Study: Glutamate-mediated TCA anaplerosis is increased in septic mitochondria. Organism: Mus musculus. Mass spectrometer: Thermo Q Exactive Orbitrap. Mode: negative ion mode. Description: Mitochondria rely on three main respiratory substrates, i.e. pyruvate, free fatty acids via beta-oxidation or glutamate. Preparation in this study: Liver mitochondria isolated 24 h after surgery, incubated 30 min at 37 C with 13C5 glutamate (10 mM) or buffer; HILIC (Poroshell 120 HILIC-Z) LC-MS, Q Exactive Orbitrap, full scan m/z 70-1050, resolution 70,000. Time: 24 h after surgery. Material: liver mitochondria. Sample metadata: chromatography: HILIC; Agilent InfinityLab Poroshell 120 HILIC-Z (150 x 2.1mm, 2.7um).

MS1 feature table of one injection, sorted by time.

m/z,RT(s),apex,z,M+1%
117.056,707,2.5e6,-,-
126.905,707,3.9e6,-,-
119.035,708,4.1e5,-,-
189.034,708,2.7e5,-,-
212.076,710,4.0e6,-,-
115.921,710,2.9e6,-,-
373.174,710,2.5e5,-,-
119.035,711,3.8e5,-,-
212.076,713,3.7e6,-,-
199.059,713,4.7e5,-,-
332.162,714,3.8e5,-,-
115.921,714,3.7e6,-,-
352.159,714,3.0e5,1,16
119.035,715,4.1e5,-,-
117.056,716,2.8e6,1,6
212.076,718,4.0e6,-,-
263.013,718,2.7e5,-,-
127.015,721,1.6e6,-,-
122.061,721,2.4e5,-,-
159.103,723,2.0e6,-,-
110.976,723,1.3e6,-,-
137.025,723,3.1e5,-,-
200.166,723,3.0e5,-,-
127.015,725,1.5e6,-,-
119.035,727,4.0e5,-,-
115.921,727,3.0e6,-,-
300.107,728,9.8e5,1,12
146.083,728,2.1e5,-,-
212.076,729,4.3e6,-,-
126.905,731,1.3e6,-,-
129.056,731,1.2e6,1,8
211.059,731,2.0e5,-,-
116.929,731,3.5e6,-,-
78.959,733,1.9e5,-,-
78.959,737,3.1e5,-,-
346.065,737,2.3e5,-,-
430.232,737,2.0e5,-,-
212.076,738,4.6e6,-,-
428.060,739,4.8e6,1,13
347.054,739,1.1e6,-,-
510.064,739,5.8e5,1,17
450.042,739,3.1e5,1,16
1040.172,739,2.6e5,1,33
737.082,739,2.1e5,1,22
78.959,739,1.9e5,-,-
115.921,740,4.5e6,-,-
116.929,740,4.3e6,-,-
715.100,740,2.0e6,1,20
127.015,740,1.3e6,-,-
99.926,740,1.1e6,-,-
134.895,740,5.2e5,-,-
797.102,740,2.7e5,-,-
114.934,740,2.3e5,-,-
77.016,740,2.2e5,-,-
136.892,740,2.1e5,-,-
360.072,740,1.9e5,-,-
368.039,740,8.0e5,-,-
119.035,740,3.4e5,-,-
346.048,741,3.8e5,-,-
130.944,742,9.9e5,-,-
212.076,742,4.6e6,-,-
100.934,742,1.0e6,-,-
117.929,742,5.1e5,-,-
300.194,742,3.6e5,1,16
132.924,742,2.3e5,-,-
214.182,744,3.7e6,-,-
116.921,744,5.5e5,-,-
113.926,746,2.4e5,-,-
286.178,747,2.7e5,1,15
127.015,748,1.6e6,-,-
119.035,748,4.5e5,-,-
159.103,749,1.8e6,-,-
218.140,749,1.3e6,-,-
114.093,749,6.4e5,-,-
99.045,749,4.5e5,-,-
115.921,749,3.9e6,-,-
352.159,750,2.3e5,-,-
115.921,752,3.2e6,-,-
121.030,753,2.0e6,-,-
119.035,758,4.0e5,-,-
233.061,759,5.3e5,1,10
96.976,762,4.0e5,-,-
127.015,763,1.5e6,-,-
98.972,763,3.8e5,-,-
286.240,763,2.1e5,-,-
280.160,763,5.9e5,-,-
245.115,764,3.6e5,1,13
267.097,765,2.3e5,1,14
223.021,769,1.8e6,-,-
397.649,769,6.4e5,2,40
414.237,771,2.5e5,1,23
322.045,771,4.3e5,-,-
203.050,776,3.4e5,-,-
138.056,777,3.8e5,-,-
119.035,781,3.4e5,-,-
158.119,782,8.1e5,-,-
173.082,782,4.4e5,1,12
169.049,785,1.8e6,-,-
261.125,787,2.0e5,-,-
245.115,787,3.7e5,-,-
227.104,787,2.9e5,1,13
259.131,789,1.5e6,1,12
281.113,789,4.7e5,1,14
267.097,789,2.7e5,-,-
154.088,790,6.7e5,-,-
119.035,791,3.4e5,-,-
169.049,792,1.9e6,-,-
181.010,792,4.9e5,-,-
246.982,792,3.5e5,-,-
251.052,793,2.5e5,-,-
143.072,794,3.1e5,-,-
99.007,797,2.9e5,-,-
88.049,798,2.1e6,1,10
119.035,798,3.4e5,-,-
127.015,799,1.4e6,-,-
304.098,799,5.2e5,1,12
484.279,801,3.0e5,1,27
228.197,803,8.0e5,-,-
113.022,803,7.4e5,-,-
108.996,803,2.2e5,-,-
290.100,805,2.8e5,-,-
117.020,807,4.4e6,-,-
119.035,807,3.0e5,-,-
117.020,808,4.9e6,-,-
73.030,808,7.2e5,-,-
318.114,809,1.2e6,1,13
445.083,809,5.2e5,1,15
423.101,810,3.8e6,1,16
825.222,810,4.4e5,1,38
401.107,810,2.8e5,-,-
114.056,812,3.1e5,-,-
401.107,812,3.7e5,-,-
96.960,813,1.3e6,-,-
804.244,813,3.5e5,-,-
379.124,813,2.0e6,1,12
127.015,813,1.3e6,-,-
119.035,813,2.7e5,-,-
335.147,814,1.3e6,-,-
99.008,814,3.0e5,-,-
229.047,814,2.1e5,-,-
381.294,814,2.1e5,-,-
376.998,814,2.0e5,-,-
112.986,816,1.2e6,-,-
146.046,816,3.5e5,-,-
323.029,816,2.6e5,-,-
122.025,816,1.1e6,-,-
417.093,816,7.8e5,-,-
175.098,816,2.5e5,-,-
159.103,817,1.6e6,-,-
96.960,817,1.3e6,-,-
75.009,817,1.1e6,-,-
121.030,817,1.1e6,-,-
101.025,817,8.9e5,-,-
803.240,817,1.1e6,-,-
403.123,817,7.1e5,-,-
401.108,817,3.7e5,-,-
114.056,817,3.2e5,-,-
380.126,817,3.2e5,-,-
402.116,817,3.1e5,-,-
247.058,817,2.8e5,-,-
127.040,817,2.3e5,-,-
313.139,818,3.3e5,-,-
167.070,819,1.1e6,2,12
156.103,819,6.8e5,-,-
305.069,819,6.0e5,-,-
261.073,819,5.4e5,1,14
612.149,819,3.4e5,-,-
357.128,819,2.4e5,-,-
114.056,820,2.9e5,-,-
379.166,820,2.6e5,-,-
379.103,820,2.2e5,-,-
289.141,820,4.9e5,1,17
379.109,820,3.3e5,-,-
379.171,820,2.5e5,-,-
335.147,821,2.3e6,1,15
611.146,821,1.3e6,-,-
88.049,821,1.3e6,-,-
89.025,821,1.2e6,-,-
379.118,821,7.1e5,-,-
376.995,821,3.8e5,-,-
381.296,821,3.6e5,-,-
226.055,821,3.4e5,-,-
145.075,821,3.4e5,-,-
246.099,821,3.2e5,-,-
119.035,821,2.8e5,-,-
94.786,821,9.7e5,-,-
291.157,821,8.7e5,1,15
231.136,821,8.5e5,1,10
245.151,821,4.3e5,1,15
321.131,822,1.1e6,-,-
380.150,822,3.4e5,-,-
781.259,822,2.2e6,1,29
275.126,822,1.3e6,-,-
477.105,822,6.3e5,1,23
277.141,822,2.0e5,-,-
159.103,823,1.4e6,-,-
96.960,823,1.4e6,-,-
759.277,823,1.0e6,1,33
94.030,823,9.5e5,-,-
127.015,824,1.1e6,-,-
202.109,824,2.1e5,-,-
378.940,824,2.1e5,-,-
479.063,824,2.0e5,-,-
202.072,824,2.0e5,-,-
101.025,825,8.6e5,-,-
361.126,825,6.9e5,-,-
379.160,825,3.9e5,-,-
381.298,825,3.2e5,-,-
379.174,825,2.4e5,-,-
114.056,825,3.4e5,-,-
275.089,826,5.2e5,1,16
243.063,826,2.5e5,-,-
379.106,826,2.3e5,-,-
112.986,828,1.5e6,-,-
127.015,828,1.2e6,-,-
119.035,828,2.5e5,-,-
499.086,828,4.0e5,1,17
117.020,829,1.5e6,-,-
379.127,829,8.4e5,-,-
825.222,829,4.3e5,1,33
338.067,829,2.4e5,-,-
423.101,829,4.2e6,1,16
445.083,830,5.9e5,-,-
116.929,831,5.3e5,-,-
214.182,831,3.1e6,-,-
159.103,831,1.6e6,-,-
122.025,831,1.1e6,-,-
94.030,831,1.0e6,-,-
117.056,831,6.6e5,-,-
189.566,831,6.5e5,-,-
167.070,831,3.6e5,-,-
378.106,831,3.5e5,-,-
341.110,832,2.6e5,1,19
78.959,833,2.6e5,-,-
161.890,833,1.9e5,-,-
134.047,834,1.0e6,-,-
135.012,834,6.2e5,-,-
119.035,834,2.9e5,-,-
164.889,834,2.7e5,-,-
210.029,834,2.2e5,-,-
189.566,835,2.0e5,-,-
423.163,835,2.8e5,1,16
379.127,838,2.8e5,-,-
521.069,838,3.0e5,1,18
819.205,838,2.4e5,1,33
439.066,839,1.2e6,1,16
757.214,841,2.3e5,-,-
421.077,841,2.0e5,-,-
217.004,842,1.4e6,-,-
190.055,842,9.9e5,1,7
399.047,842,6.1e5,1,15
189.065,843,2.3e6,2,14
145.087,843,1.8e6,-,-
133.014,844,1.6e6,-,-
629.136,844,1.5e6,1,21
651.118,844,2.0e5,-,-
119.035,845,3.0e5,-,-
127.015,845,1.4e6,-,-
115.921,845,6.0e5,-,-
131.035,845,5.7e5,1,7
432.060,845,5.2e5,1,10
96.960,846,3.7e6,-,-
145.087,846,1.9e6,-,-
159.103,846,1.8e6,-,-
89.025,846,1.3e6,-,-
169.049,846,6.1e5,-,-
139.007,846,3.8e5,-,-
228.197,847,1.2e6,-,-
133.014,848,4.4e6,-,-
185.044,848,8.4e5,-,-
227.091,848,2.5e5,-,-
156.991,848,2.2e5,-,-
455.038,849,2.0e5,-,-
433.057,849,1.2e6,1,14
223.021,850,1.6e6,-,-
305.024,852,5.1e5,1,11
103.040,852,5.0e6,-,-
96.960,852,3.7e6,-,-
115.004,852,4.0e5,-,-
296.185,852,2.0e5,-,-
142.020,855,8.6e5,-,-
85.030,855,3.0e5,-,-
263.013,855,2.8e5,-,-
129.020,855,5.8e5,1,6
246.982,855,3.1e5,-,-
214.182,857,2.8e6,-,-
181.010,857,5.6e5,-,-
96.960,858,4.4e6,-,-
127.002,858,9.1e5,-,-
279.099,858,8.5e5,1,14
147.030,858,7.2e5,1,5
94.981,858,2.7e5,-,-
139.007,862,3.8e5,-,-
316.189,863,2.2e5,1,17
119.035,864,2.7e5,-,-
141.015,864,2.0e5,-,-
159.103,865,1.7e6,-,-
161.082,865,3.7e5,1,9
161.046,865,3.5e5,-,-
96.960,865,4.9e6,-,-
119.035,867,2.5e5,-,-
188.057,868,3.6e6,-,-
598.022,868,3.2e5,2,40
684.997,868,4.1e5,1,17
706.979,868,3.0e5,1,19
604.071,868,2.6e5,1,21
587.533,869,2.4e5,-,-
587.031,870,3.1e6,1,16
609.013,870,2.8e5,1,16
293.115,870,2.8e5,-,-
214.182,872,2.6e6,-,-
346.057,873,6.9e5,1,13
170.046,873,5.7e5,1,8
128.036,874,2.4e6,1,6
102.056,874,4.5e5,-,-
351.058,874,3.7e5,1,13
146.046,874,1.9e5,-,-
210.039,874,2.6e6,1,7
144.067,874,1.4e6,1,6
292.042,874,6.0e5,-,-
607.544,874,4.5e5,1,15
270.060,875,3.2e5,1,11
628.057,875,1.3e6,1,18
726.023,875,3.1e5,1,22
293.151,876,1.4e6,1,17
75.009,877,1.1e6,-,-
119.035,877,3.3e5,-,-
163.061,877,2.0e5,-,-
748.004,878,2.0e5,-,-
145.051,878,7.6e5,-,-
166.996,878,2.5e5,-,-
167.033,880,3.7e5,-,-
127.015,881,1.3e6,-,-
214.182,881,2.8e6,-,-
535.039,881,6.5e5,1,17
145.014,884,3.1e6,-,-
249.000,886,3.5e5,1,9
101.025,887,1.9e6,-,-
166.997,887,9.4e5,1,6
146.018,887,2.0e5,-,-
293.115,889,1.5e6,1,14
119.035,889,2.2e5,-,-
143.035,891,2.6e5,-,-
119.035,893,2.8e5,-,-
186.114,894,3.9e5,-,-
143.035,894,3.3e5,-,-
159.103,896,1.8e6,-,-
127.015,896,1.3e6,-,-
119.035,898,2.1e5,-,-
261.129,900,8.4e5,-,-
588.076,902,8.2e5,1,18
159.103,904,1.9e6,-,-
99.009,904,3.2e5,-,-
119.035,905,2.5e5,-,-
115.004,906,2.7e5,-,-
470.145,908,3.6e5,1,18
135.030,909,2.2e5,-,-
260.874,909,3.5e5,-,-
178.964,911,5.1e5,-,-
216.910,911,1.1e6,-,-
88.988,911,8.1e5,-,-
282.949,911,3.7e5,-,-
358.842,911,2.2e5,-,-
170.991,911,2.1e5,-,-
336.860,912,3.2e5,-,-
118.942,912,5.2e5,-,-
194.928,912,4.1e5,-,-
238.892,912,3.0e5,-,-
200.946,913,1.2e6,-,-
131.072,913,1.1e6,1,7
119.035,913,2.7e5,-,-
148.953,914,2.1e6,-,-
382.101,916,3.8e5,1,17
275.018,916,2.1e5,-,-
148.953,917,3.7e6,1,1
113.022,917,9.5e5,-,-
99.007,920,3.7e5,-,-
205.036,920,2.5e5,-,-
214.182,920,3.2e6,-,-
263.141,920,2.7e6,1,16
159.103,921,1.7e6,-,-
442.019,921,2.6e5,-,-
332.126,921,3.4e5,-,-
184.986,922,4.0e5,-,-
119.035,922,2.3e5,-,-
265.084,923,2.0e5,1,15
424.978,926,2.7e5,1,12
144.046,926,2.0e5,-,-
402.996,928,1.6e6,1,10
119.035,928,2.1e5,-,-
280.160,928,1.7e6,1,13
148.953,930,3.5e6,-,-
273.002,930,2.7e5,-,-
145.087,931,1.7e6,-,-
656.032,931,4.0e5,1,21
699.995,931,3.8e5,-,-
379.072,931,7.2e5,1,12
455.058,931,3.9e5,1,12
580.048,932,2.3e6,1,15
678.014,932,7.4e5,-,-
